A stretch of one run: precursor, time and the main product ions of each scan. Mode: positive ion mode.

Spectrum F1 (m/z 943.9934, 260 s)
- +++ (>40%): 943.993
- ++ (10-40%): 315.185, 374.106, 390.205, 557.272, 626.086, 663.213, 827.006, 882.968
- + (<10%): 287.166, 337.089, 341.226, 535.104, 901.353

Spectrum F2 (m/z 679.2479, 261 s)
- +++ (>40%): 337.103, 365.134
- ++ (10-40%): 338.107, 366.137
- + (<10%): 365.038, 367.136

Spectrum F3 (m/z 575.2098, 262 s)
- +++ (>40%): 337.101, 365.132
- ++ (10-40%): 233.076, 261.106, 337.048, 337.212, 338.111, 365.083, 366.138
- + (<10%): 215.024, 241.076, 243.010, 323.209, 339.112

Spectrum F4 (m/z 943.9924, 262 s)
- +++ (>40%): 943.992
- + (<10%): 193.123, 208.106, 265.107, 337.076, 365.055, 544.127, 570.242, 593.342, 627.076, 663.292, 780.404, 901.981, 942.350

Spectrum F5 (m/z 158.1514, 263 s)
- +++ (>40%): 90.974, 97.052, 97.070

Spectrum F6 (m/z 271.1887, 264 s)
- +++ (>40%): 271.187
- ++ (10-40%): 133.107
- + (<10%): 105.030, 143.096, 176.113, 191.191, 201.046, 211.209, 215.014, 215.063, 249.220, 252.135, 252.226

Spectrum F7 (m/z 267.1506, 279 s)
- +++ (>40%): 98.996, 178.168, 197.017, 207.092, 215.007, 240.010, 249.150, 265.246
- ++ (10-40%): 248.239, 249.127, 250.890, 265.147

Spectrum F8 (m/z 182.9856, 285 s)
- +++ (>40%): 159.973
- ++ (10-40%): 97.974, 129.954, 140.945, 177.981

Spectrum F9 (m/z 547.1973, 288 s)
- +++ (>40%): 337.104
- ++ (10-40%): 233.076, 338.103
- + (<10%): 339.112

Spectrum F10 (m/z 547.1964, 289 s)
- +++ (>40%): 337.103
- ++ (10-40%): 233.074, 338.103

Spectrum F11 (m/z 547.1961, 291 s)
- +++ (>40%): 337.102
- ++ (10-40%): 233.074, 338.107
- + (<10%): 337.023, 339.117

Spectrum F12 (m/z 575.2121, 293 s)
- +++ (>40%): 337.101, 365.131
- ++ (10-40%): 261.078, 261.107, 338.111, 366.120, 366.152
- + (<10%): 233.084, 262.113, 281.067, 337.036, 373.081, 391.083, 487.273

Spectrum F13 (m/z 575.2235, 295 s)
- +++ (>40%): 337.101, 365.127
- ++ (10-40%): 233.069, 261.109, 338.103, 366.142
- + (<10%): 191.069, 234.103, 234.997, 261.061, 262.104, 301.933, 320.229, 366.188

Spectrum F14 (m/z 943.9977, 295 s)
- +++ (>40%): 944.003
- ++ (10-40%): 361.004, 371.084, 707.955, 875.036
- + (<10%): 133.058, 332.738, 337.054, 382.040, 511.083, 529.153, 634.188, 645.070, 809.575

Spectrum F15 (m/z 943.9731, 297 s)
- +++ (>40%): 191.069, 213.110, 258.981, 279.121, 294.853, 309.033, 337.116, 458.129, 538.973, 542.493, 596.933, 600.088, 651.070, 693.091

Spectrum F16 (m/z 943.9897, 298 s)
- +++ (>40%): 943.991
- + (<10%): 203.139, 220.135, 259.251, 284.988, 337.096, 388.985, 417.135, 487.299, 603.092, 604.184, 627.311, 682.939, 906.261

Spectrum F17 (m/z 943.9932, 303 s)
- +++ (>40%): 943.992
- + (<10%): 94.065, 95.040, 161.018, 183.056, 305.167, 337.043, 471.721, 602.096, 626.940, 633.464, 633.870, 692.893, 872.522

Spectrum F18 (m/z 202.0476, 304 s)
- +++ (>40%): 202.049
- ++ (10-40%): 79.058, 123.969, 165.083, 178.946, 195.055

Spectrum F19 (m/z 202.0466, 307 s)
- +++ (>40%): 202.049
- ++ (10-40%): 87.032, 105.033, 167.093, 183.102, 197.003
- + (<10%): 102.967, 163.150

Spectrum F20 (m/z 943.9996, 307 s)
- +++ (>40%): 943.995
- ++ (10-40%): 435.079
- + (<10%): 256.242, 261.113, 287.066, 322.019, 337.109, 401.022, 428.746, 437.984, 463.051, 635.313, 649.664, 780.392

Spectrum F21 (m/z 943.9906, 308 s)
- +++ (>40%): 943.977
- ++ (10-40%): 337.098, 352.000, 391.018, 395.963, 398.943, 406.400, 422.008, 444.910, 591.214, 609.940, 794.722, 879.008
- + (<10%): 781.060

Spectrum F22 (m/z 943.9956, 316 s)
- +++ (>40%): 943.995
- ++ (10-40%): 250.902, 277.040, 415.075, 422.123, 458.911, 605.137, 624.981, 663.375
- + (<10%): 164.914, 326.136, 366.132, 595.280, 929.562

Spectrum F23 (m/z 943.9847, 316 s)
- +++ (>40%): 943.985
- ++ (10-40%): 239.033, 337.098, 646.034, 677.391
- + (<10%): 338.093, 440.865, 456.875, 466.989, 470.687, 569.128, 585.137, 846.986, 941.150

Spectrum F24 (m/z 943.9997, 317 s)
- +++ (>40%): 943.990
- ++ (10-40%): 193.105, 285.048, 337.116, 338.091, 365.117, 455.069, 456.963, 461.287, 629.013, 661.302, 663.250, 663.344, 886.979

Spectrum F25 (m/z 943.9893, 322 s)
- +++ (>40%): 119.088, 205.124, 317.134, 337.104, 486.104, 490.162, 498.109, 528.197, 542.102, 567.031, 626.977, 687.186, 705.036, 917.227

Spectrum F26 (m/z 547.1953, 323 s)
- +++ (>40%): 337.104
- ++ (10-40%): 233.081, 337.048, 338.107
- + (<10%): 338.061, 339.113

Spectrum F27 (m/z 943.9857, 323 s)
- +++ (>40%): 943.984
- ++ (10-40%): 173.098, 237.119, 453.052
- + (<10%): 285.060, 307.198, 504.971, 534.964, 613.963, 617.283, 657.147, 672.314, 707.336, 861.105

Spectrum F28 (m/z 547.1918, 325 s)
- +++ (>40%): 337.105
- ++ (10-40%): 233.071, 338.109
- + (<10%): 234.080, 339.103

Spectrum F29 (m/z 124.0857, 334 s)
- +++ (>40%): 124.088
- ++ (10-40%): 123.122
- + (<10%): 124.059

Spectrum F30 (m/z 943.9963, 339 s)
- +++ (>40%): 139.062, 195.093, 233.083, 299.197, 330.951, 336.925, 347.997, 365.144, 422.261, 529.993, 537.966, 569.113, 630.249, 658.005

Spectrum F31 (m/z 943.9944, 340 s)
- +++ (>40%): 943.996
- ++ (10-40%): 227.032, 255.002, 337.103, 364.993, 365.240, 391.048, 532.963, 606.006, 631.198, 706.886, 906.993
- + (<10%): 351.152, 866.817

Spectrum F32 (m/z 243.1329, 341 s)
- +++ (>40%): 243.136
- ++ (10-40%): 226.230

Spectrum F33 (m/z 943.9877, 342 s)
- +++ (>40%): 227.204, 309.895, 359.018, 370.971, 387.240, 522.099, 540.064, 562.895, 564.036, 630.353, 630.740, 663.355, 736.365, 940.431

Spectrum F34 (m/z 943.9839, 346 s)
- +++ (>40%): 169.079, 193.127, 221.070, 233.079, 328.828, 338.100, 471.857, 480.128, 629.979, 650.452, 699.337, 723.274, 743.956, 884.358

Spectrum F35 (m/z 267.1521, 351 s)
- +++ (>40%): 239.144, 251.189, 265.257
- ++ (10-40%): 161.128, 211.037, 246.875, 249.123, 249.176, 250.160
- + (<10%): 250.185

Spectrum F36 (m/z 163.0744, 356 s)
- +++ (>40%): 105.034, 163.072
- ++ (10-40%): 120.089
- + (<10%): 106.040

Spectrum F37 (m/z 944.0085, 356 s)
- +++ (>40%): 132.872, 337.113, 351.100, 419.124, 537.307, 663.318
- ++ (10-40%): 262.107, 319.971, 365.141, 507.973, 637.938, 686.969, 905.099, 940.961

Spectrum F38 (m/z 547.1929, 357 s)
- +++ (>40%): 337.104
- ++ (10-40%): 233.080, 338.103
- + (<10%): 310.025, 339.104, 526.969

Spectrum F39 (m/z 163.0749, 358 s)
- +++ (>40%): 105.029
- ++ (10-40%): 104.981

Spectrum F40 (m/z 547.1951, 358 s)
- +++ (>40%): 337.104
- ++ (10-40%): 233.076, 338.107
- + (<10%): 244.947, 337.020

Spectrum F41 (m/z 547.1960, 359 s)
- +++ (>40%): 337.105
- ++ (10-40%): 233.075, 338.109

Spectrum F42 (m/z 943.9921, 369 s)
- +++ (>40%): 943.997
- ++ (10-40%): 165.105, 167.079, 183.121, 247.014, 337.106, 394.871, 400.834, 418.776, 624.829, 647.873, 930.795
- + (<10%): 365.154, 383.225

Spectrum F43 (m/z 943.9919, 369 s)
- +++ (>40%): 943.999
- ++ (10-40%): 337.092
- + (<10%): 211.107, 229.106, 238.069, 312.783, 391.055, 493.899, 574.777, 620.896, 628.080, 695.049, 882.985, 889.274

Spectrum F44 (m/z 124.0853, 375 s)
- +++ (>40%): 124.085
- ++ (10-40%): 113.962
- + (<10%): 82.593

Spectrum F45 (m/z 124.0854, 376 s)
- +++ (>40%): 108.051

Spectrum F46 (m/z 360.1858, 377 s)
- +++ (>40%): 163.074
- ++ (10-40%): 105.037, 139.152, 163.017, 164.080, 261.138, 281.124, 344.169
- + (<10%): 163.042, 218.133, 313.027, 318.987, 337.193, 340.034

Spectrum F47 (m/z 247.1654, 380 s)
- +++ (>40%): 124.085, 247.164
- ++ (10-40%): 205.789, 229.068

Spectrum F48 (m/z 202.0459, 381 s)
- +++ (>40%): 202.045
- ++ (10-40%): 96.926, 115.998, 137.116, 159.961, 185.054

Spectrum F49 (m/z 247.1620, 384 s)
- +++ (>40%): 247.164
- ++ (10-40%): 124.047, 124.083, 125.074, 148.085, 189.110, 190.046, 228.174, 229.140

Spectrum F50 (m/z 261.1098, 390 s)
- +++ (>40%): 261.108
- + (<10%): 244.123

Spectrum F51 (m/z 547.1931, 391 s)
- +++ (>40%): 337.106
- ++ (10-40%): 337.033, 338.110
- + (<10%): 230.142, 233.074, 338.053

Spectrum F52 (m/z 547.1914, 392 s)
- +++ (>40%): 337.101
- ++ (10-40%): 233.083, 338.111
- + (<10%): 233.053, 325.116, 339.091, 339.121, 365.140, 526.888

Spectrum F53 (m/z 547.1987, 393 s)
- +++ (>40%): 337.104
- ++ (10-40%): 233.078, 337.055, 338.108
- + (<10%): 339.105

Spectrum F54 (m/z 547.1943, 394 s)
- +++ (>40%): 337.103
- ++ (10-40%): 233.080, 338.110
- + (<10%): 160.988, 200.987, 204.068, 338.030, 338.088, 339.110, 339.227, 345.198, 362.822

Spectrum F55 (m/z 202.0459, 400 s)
- +++ (>40%): 202.047
- ++ (10-40%): 185.090

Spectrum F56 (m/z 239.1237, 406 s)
- +++ (>40%): 163.076
- ++ (10-40%): 99.115, 105.031, 117.074, 180.137

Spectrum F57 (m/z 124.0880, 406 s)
- +++ (>40%): 124.088
- ++ (10-40%): 124.039
- + (<10%): 123.090

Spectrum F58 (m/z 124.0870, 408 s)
- +++ (>40%): 124.082
- ++ (10-40%): 123.046, 124.040

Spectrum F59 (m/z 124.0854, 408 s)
- +++ (>40%): 124.085
- ++ (10-40%): 107.067

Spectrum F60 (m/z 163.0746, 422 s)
- +++ (>40%): 105.034

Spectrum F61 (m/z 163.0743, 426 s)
- +++ (>40%): 105.017, 105.035
- ++ (10-40%): 91.055

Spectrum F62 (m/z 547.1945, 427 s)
- +++ (>40%): 337.105
- ++ (10-40%): 233.079, 338.109
- + (<10%): 231.014, 336.950, 338.029, 413.264

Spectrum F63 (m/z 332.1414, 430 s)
- +++ (>40%): 95.087, 149.061, 313.276
- ++ (10-40%): 105.035, 150.068, 231.149, 239.239, 257.254, 271.014, 315.121

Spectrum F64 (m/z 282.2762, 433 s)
- +++ (>40%): 282.275
- ++ (10-40%): 95.091, 101.061, 111.105, 123.114, 127.077, 150.113, 151.151, 163.108, 179.150, 217.061, 225.082, 247.236, 265.254

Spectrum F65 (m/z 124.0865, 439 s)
- +++ (>40%): 124.084
- + (<10%): 111.029

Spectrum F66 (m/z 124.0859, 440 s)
- +++ (>40%): 124.087
- + (<10%): 79.054

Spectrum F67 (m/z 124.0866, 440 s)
- +++ (>40%): 124.087
- ++ (10-40%): 123.086
- + (<10%): 123.990, 124.031, 124.054

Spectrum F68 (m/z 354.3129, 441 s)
- +++ (>40%): 97.049, 129.076, 315.289, 331.298, 332.296
- ++ (10-40%): 98.978, 100.988, 148.080, 231.140, 242.203, 331.230, 333.300, 349.305, 352.376

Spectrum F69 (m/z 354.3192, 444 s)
- +++ (>40%): 98.985, 331.305, 332.310, 349.316
- ++ (10-40%): 296.181, 313.294, 315.140, 331.254, 337.272, 350.306, 352.215
- + (<10%): 329.971

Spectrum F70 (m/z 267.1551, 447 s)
- +++ (>40%): 267.156
- ++ (10-40%): 131.920, 149.127, 248.236, 249.158, 251.166, 265.254

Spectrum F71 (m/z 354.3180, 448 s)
- +++ (>40%): 331.299, 354.319
- ++ (10-40%): 98.989, 137.854, 147.081, 180.177, 185.134, 313.292, 331.242, 332.264, 332.298, 351.315, 352.233, 352.360

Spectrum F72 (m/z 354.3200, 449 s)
- +++ (>40%): 98.983, 331.292
- ++ (10-40%): 95.086, 100.990, 131.082, 147.079, 163.114, 191.149, 232.121, 264.220, 314.300, 331.203, 331.260, 332.302

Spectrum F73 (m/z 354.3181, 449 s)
- +++ (>40%): 331.272, 331.299
- ++ (10-40%): 93.041, 98.986, 127.137, 131.089, 175.111, 179.184, 315.292, 326.807, 332.295, 337.175, 349.299, 352.339

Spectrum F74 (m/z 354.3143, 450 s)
- +++ (>40%): 331.301, 354.309
- ++ (10-40%): 89.033, 93.038, 149.085, 153.164, 172.121, 222.042, 231.151, 277.209, 314.289, 332.308, 349.283, 352.115

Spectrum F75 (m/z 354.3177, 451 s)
- +++ (>40%): 313.277, 331.302, 332.301, 354.315
- ++ (10-40%): 98.059, 129.071, 226.938, 230.147, 296.287, 352.213
- + (<10%): 314.064

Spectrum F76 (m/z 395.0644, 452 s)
- +++ (>40%): 337.097
- ++ (10-40%): 259.054, 338.107, 339.121, 353.290, 393.207, 393.233
- + (<10%): 327.150, 337.013, 337.202, 353.272, 393.268

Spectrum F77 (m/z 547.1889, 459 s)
- +++ (>40%): 337.101, 338.109
- ++ (10-40%): 233.076, 339.106
- + (<10%): 112.034, 175.125, 177.228, 233.035, 234.084, 271.937, 311.003, 365.142, 366.086, 545.362

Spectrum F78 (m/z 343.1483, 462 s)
- +++ (>40%): 163.074
- ++ (10-40%): 105.031, 164.081, 341.279
- + (<10%): 105.012, 163.021, 230.146, 284.136, 285.020, 304.152, 341.185

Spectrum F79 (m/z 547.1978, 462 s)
- +++ (>40%): 337.101
- ++ (10-40%): 233.078, 338.105
- + (<10%): 117.094, 188.923, 206.088, 257.053, 337.010, 338.071, 410.091

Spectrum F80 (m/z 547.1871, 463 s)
- +++ (>40%): 337.105
- ++ (10-40%): 233.077, 338.104
- + (<10%): 98.985, 204.144, 233.003, 234.074, 261.068, 337.032, 338.061, 339.109, 345.023, 490.395, 545.390

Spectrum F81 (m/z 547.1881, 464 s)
- +++ (>40%): 337.101
- ++ (10-40%): 233.081, 337.016, 338.072, 338.113
- + (<10%): 217.075, 233.045, 234.073, 235.127, 309.260, 336.683

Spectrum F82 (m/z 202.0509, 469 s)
- +++ (>40%): 202.050
- ++ (10-40%): 183.138

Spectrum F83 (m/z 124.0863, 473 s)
- +++ (>40%): 124.086
- ++ (10-40%): 124.064
- + (<10%): 123.077, 123.087, 123.968

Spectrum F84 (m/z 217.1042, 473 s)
- +++ (>40%): 217.105
- ++ (10-40%): 176.956, 201.030

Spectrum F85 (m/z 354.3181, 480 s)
- +++ (>40%): 331.301, 354.323
- ++ (10-40%): 95.018, 107.054, 131.087, 135.084, 201.118, 294.914, 313.276, 316.201, 331.214, 332.299, 338.336, 349.305

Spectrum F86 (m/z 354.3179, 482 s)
- +++ (>40%): 331.296, 354.314
- ++ (10-40%): 83.091, 133.108, 184.077, 222.035, 230.143, 231.064, 264.257, 295.256, 313.285, 314.286, 332.311, 333.303

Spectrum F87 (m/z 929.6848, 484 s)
- +++ (>40%): 929.684
- + (<10%): 227.199, 228.197, 255.227, 256.234, 283.269, 284.248, 311.033, 311.292, 337.097, 673.445, 925.707, 925.750, 926.699

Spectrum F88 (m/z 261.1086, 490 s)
- +++ (>40%): 261.109
- + (<10%): 175.097

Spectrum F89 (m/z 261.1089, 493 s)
- +++ (>40%): 261.109
- + (<10%): 139.077

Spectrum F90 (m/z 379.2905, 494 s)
- +++ (>40%): 98.984
- ++ (10-40%): 211.095, 239.142, 342.220, 377.338
- + (<10%): 241.038, 252.866, 377.136, 377.172, 377.300

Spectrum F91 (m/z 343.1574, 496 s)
- +++ (>40%): 163.076
- ++ (10-40%): 105.035, 106.040, 132.993, 341.276
- + (<10%): 164.085, 264.264, 265.190, 327.205, 341.127

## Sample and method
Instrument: maXis
Method: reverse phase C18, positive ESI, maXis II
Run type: blank
Data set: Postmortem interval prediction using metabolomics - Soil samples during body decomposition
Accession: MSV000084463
